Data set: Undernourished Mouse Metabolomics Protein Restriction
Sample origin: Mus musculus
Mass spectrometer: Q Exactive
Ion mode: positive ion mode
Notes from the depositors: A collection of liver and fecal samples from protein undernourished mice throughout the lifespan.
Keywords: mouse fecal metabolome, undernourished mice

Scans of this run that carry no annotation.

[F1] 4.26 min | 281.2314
m/z 281.2307   100, 123.1205   70, 208.1395   53, 81.0723   19, 142.0900   9, 84.0833   6, 95.0883   5, 58.0671   4, 67.0563   4, 180.1435   3, 69.0719   3, 97.0678   2.

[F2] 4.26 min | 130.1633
m/z 130.1631   100, 88.1147   48, 87.0067   14, 74.0259   12, 74.0986   9, 57.0718   8, 84.0834   5, 78.0012   4, 113.9672   4, 84.0470   4, 89.9426   3, 71.9314   3, 123.8748   2, 77.8794   2.

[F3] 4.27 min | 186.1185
m/z 126.0952   100, 186.1184   30, 83.0880   20, 109.0682   13, 55.0562   9, 69.0358   6, 81.0724   5, 100.9698   4, 98.0993   4, 119.9790   3.

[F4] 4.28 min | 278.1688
m/z 97.0678   100, 115.0790   90, 125.0637   30, 69.0721   20, 101.0628   17, 215.1338   14, 143.0746   11, 109.0680   9, 123.0844   8, 57.0354   8, 79.0568   7, 169.0910   7, 55.0562   6, 165.0956   5.

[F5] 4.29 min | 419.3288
m/z 71.0877   100, 149.0280   92, 57.0719   48, 85.1038   46, 116.0736   5, 127.1526   5, 80.0025   4, 221.7983   4.

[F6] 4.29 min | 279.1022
m/z 279.1016   100, 149.0280   67, 219.0636   36, 201.0526   28, 206.1236   24, 123.1207   17, 126.0951   9, 81.0722   9, 154.0908   9, 55.0562   7, 83.0880   7, 97.0676   6, 173.0566   6, 115.0791   5.

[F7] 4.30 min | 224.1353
m/z 224.1349   100, 93.0727   68, 165.0596   37, 79.0566   24, 121.0685   22, 91.0570   19, 58.0671   14, 60.0828   9, 119.0529   9, 95.0521   6, 113.9674   3, 200.9772   3, 141.9627   3, 159.9743   3.

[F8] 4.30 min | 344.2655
m/z 86.0990   100, 72.0830   77, 185.1704   51, 213.1662   36, 245.1924   6, 103.1087   4.

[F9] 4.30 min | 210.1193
m/z 124.0796   100, 210.1188   52, 164.1116   27, 96.0835   12, 192.1084   12, 123.0843   12, 110.0632   10, 95.0883   9, 109.0683   8, 165.0958   6, 167.0996   6, 67.0562   6, 81.0726   5, 125.0872   5.

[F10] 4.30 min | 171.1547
m/z 171.1543   100, 72.0466   95, 89.0736   83, 111.0837   73, 125.1000   56, 83.0879   51, 55.0562   38, 93.0727   27, 148.9814   27, 107.0885   24, 130.9704   18, 69.0719   17, 89.9426   14, 153.0959   14.

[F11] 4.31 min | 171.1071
m/z 72.0466   100, 89.0736   92, 111.0839   80, 125.1000   53, 83.0880   50, 55.0562   48, 93.0726   24, 107.0887   21, 69.0720   20, 153.0954   14, 148.9814   11, 130.9700   8, 89.9428   4, 104.9229   3.

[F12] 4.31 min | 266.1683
m/z 182.0551   100, 101.0627   57, 123.0844   51, 134.0502   27, 248.1043   26, 165.0277   18, 59.0512   15, 121.1051   15, 71.0511   12, 99.0470   10, 57.0354   9, 97.0676   8, 152.9309   7, 203.2224   6.

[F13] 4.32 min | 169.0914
m/z 109.0682   100, 81.0723   60, 123.0843   34, 111.0475   20, 79.0568   15, 127.0791   8, 169.0909   5, 69.0357   5, 99.0834   4, 109.1049   4, 141.1427   4, 95.0882   3, 93.0728   3.

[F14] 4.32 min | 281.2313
m/z 281.2309   100, 123.1206   71, 208.1397   45, 81.0722   17, 58.0672   8, 97.0681   6, 84.0831   5, 142.0910   5, 95.0883   5, 55.0207   4, 69.0722   4.

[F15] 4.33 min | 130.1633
m/z 130.1630   100, 88.1147   50, 87.0068   20, 74.0258   12, 74.0987   9, 57.0719   9, 78.0011   5, 84.0832   5, 113.9671   4, 89.9426   3, 102.0945   3, 85.0675   3, 84.0472   2, 99.1099   2.

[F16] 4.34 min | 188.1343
m/z 111.0839   100, 125.1000   91, 153.0956   62, 83.0880   28, 93.0727   24, 69.0720   17, 107.0888   13, 55.0561   12, 171.1065   10.

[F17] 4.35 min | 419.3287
m/z 71.0877   100, 149.0280   79, 57.0719   41, 85.1038   40, 127.1523   5, 144.0422   4, 153.1597   4, 344.0850   4, 367.0655   4, 189.8173   4, 53.8982   3.

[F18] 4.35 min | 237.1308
m/z 124.0796   100, 112.0427   35, 126.0952   17, 96.0840   13, 138.0956   11, 84.0470   10, 237.1316   5, 86.0990   4, 81.0723   4, 79.0567   3, 104.0738   3.

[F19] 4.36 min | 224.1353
m/z 224.1348   100, 93.0727   70, 165.0598   35, 121.0684   26, 79.0566   24, 91.0570   19, 58.0671   13, 119.0529   8, 60.0828   8, 95.0519   6, 113.9670   5, 155.9795   4, 200.9781   3, 77.0408   3.

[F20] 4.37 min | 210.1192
m/z 124.0795   100, 210.1189   44, 164.1119   34, 192.1076   22, 95.0885   14, 96.0837   10, 123.0844   9, 165.0957   8, 67.0564   6, 110.0634   6, 167.0994   5, 122.1001   5, 138.0953   3, 150.0960   3.

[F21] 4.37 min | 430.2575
m/z 216.1295   100, 430.2564   71, 159.0702   43, 123.1206   35, 99.0471   34, 81.0723   28, 115.0426   25, 84.0833   20, 102.0943   17, 72.0831   10, 242.1470   9, 87.0467   8, 95.0882   6, 55.0197   5.

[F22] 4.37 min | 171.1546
m/z 171.1544   100, 72.0466   89, 111.0839   88, 89.0736   87, 83.0880   58, 125.0999   48, 55.0562   45, 107.0889   28, 69.0720   25, 93.0727   22, 148.9814   20, 153.0957   16, 130.9704   14, 89.9427   12.

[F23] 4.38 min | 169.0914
m/z 109.0682   100, 81.0724   51, 123.0843   32, 111.0476   16, 79.0566   11, 127.0792   8, 169.0911   7, 95.0884   4, 109.1047   4, 99.0832   3, 83.0882   3.

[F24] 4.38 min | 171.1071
m/z 72.0467   100, 89.0736   99, 111.0839   87, 125.1000   64, 83.0881   58, 55.0562   50, 93.0727   38, 69.0720   26, 107.0889   22, 153.0955   20, 130.9705   12, 148.9820   11, 89.9425   9, 91.0568   5.

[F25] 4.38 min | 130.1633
m/z 130.1631   100, 88.1148   52, 87.0067   18, 74.0259   12, 57.0718   9, 74.0988   9, 84.0834   5, 113.9670   5, 78.0012   4, 84.0470   4, 89.9425   3, 85.0672   3, 86.0989   2, 71.9315   2.

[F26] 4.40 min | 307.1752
m/z 164.0757   100, 136.0799   57, 138.0957   40, 182.0869   25, 152.0753   15, 307.1738   9, 124.0795   8, 289.1634   7, 126.0953   5, 170.0862   5.

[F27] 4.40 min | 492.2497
m/z 492.2490   100, 307.1366   20, 474.2378   17, 349.1496   16, 289.1266   14, 83.0881   11, 247.1153   9, 126.0954   9, 55.0561   9, 263.1482   5, 229.1039   4, 84.0832   4, 305.1608   4, 195.8911   4.

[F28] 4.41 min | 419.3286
m/z 71.0878   100, 149.0279   84, 85.1037   55, 57.0719   48, 127.1520   8, 302.1651   4, 359.7729   4, 51.9653   4, 71.9428   4, 184.2082   4, 90.1131   4, 63.9947   4, 78.9037   4.

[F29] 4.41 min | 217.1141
m/z 155.0750   100, 173.0862   84, 111.0474   82, 217.1135   81, 83.0516   49, 55.0562   30, 101.0628   24, 89.0626   15, 127.0793   12, 129.0585   12, 199.1019   11, 113.0632   9, 85.0673   3, 59.0513   3.

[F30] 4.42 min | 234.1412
m/z 217.1136   100, 155.0750   41, 173.0862   40, 111.0474   37, 83.0517   17, 55.0562   12, 101.0628   10, 199.1024   6, 89.0623   6, 129.0588   6, 127.0796   5, 88.0244   3.
